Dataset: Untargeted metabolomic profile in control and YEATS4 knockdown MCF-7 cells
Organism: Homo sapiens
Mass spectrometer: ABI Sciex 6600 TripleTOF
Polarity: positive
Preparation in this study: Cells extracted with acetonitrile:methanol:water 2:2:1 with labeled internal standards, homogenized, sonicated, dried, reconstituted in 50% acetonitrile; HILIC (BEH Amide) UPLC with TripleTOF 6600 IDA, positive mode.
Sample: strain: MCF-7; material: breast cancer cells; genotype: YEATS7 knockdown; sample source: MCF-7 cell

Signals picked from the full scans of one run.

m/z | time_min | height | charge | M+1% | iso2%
246.192 | 8.00 | 1.4e3 | - | - | -
888.158 | 8.00 | 1.4e3 | - | - | -
118.090 | 8.01 | 1.0e4 | - | - | -
701.085 | 8.01 | 9.9e3 | 1 | 21 | -
1036.885 | 8.01 | 9.1e3 | - | - | -
526.062 | 8.01 | 5.6e3 | 2 | 69 | -
248.107 | 8.01 | 3.1e3 | - | - | -
1018.797 | 8.01 | 2.4e3 | - | - | -
974.917 | 8.01 | 2.4e3 | - | - | -
908.160 | 8.01 | 2.1e3 | 3 | 228 | -
736.743 | 8.01 | 2.1e3 | - | - | -
196.958 | 8.01 | 1.7e3 | - | - | -
1044.217 | 8.01 | 1.6e3 | - | - | -
699.419 | 8.01 | 1.5e3 | - | - | -
310.101 | 8.01 | 1.5e3 | - | - | -
999.540 | 8.01 | 1.4e3 | - | - | -
1018.539 | 8.01 | 1.3e3 | - | - | -
681.628 | 8.02 | 1.0e4 | - | - | -
250.999 | 8.02 | 3.7e3 | - | - | -
616.186 | 8.02 | 2.7e3 | - | - | -
901.483 | 8.02 | 2.5e3 | - | - | -
718.070 | 8.02 | 2.0e3 | - | - | -
974.046 | 8.02 | 1.6e3 | - | - | -
868.140 | 8.02 | 1.3e3 | - | - | -
264.059 | 8.03 | 8.9e3 | - | - | -
681.376 | 8.03 | 7.0e3 | 2 | 108 | -
953.498 | 8.03 | 4.6e3 | 2 | 182 | -
183.520 | 8.03 | 3.7e3 | - | - | -
484.995 | 8.03 | 3.3e3 | - | - | -
878.518 | 8.03 | 2.7e3 | - | - | -
224.085 | 8.03 | 2.2e3 | - | - | -
954.252 | 8.05 | 7.7e3 | - | - | -
444.047 | 8.05 | 2.7e3 | - | - | -
821.202 | 8.05 | 2.2e3 | - | - | -
332.575 | 8.05 | 1.9e3 | - | - | -
957.993 | 8.05 | 1.9e3 | - | - | -
763.397 | 8.05 | 1.9e3 | - | - | -
991.782 | 8.05 | 1.9e3 | - | - | -
997.021 | 8.05 | 1.6e3 | - | - | -
502.023 | 8.05 | 1.5e3 | - | - | -
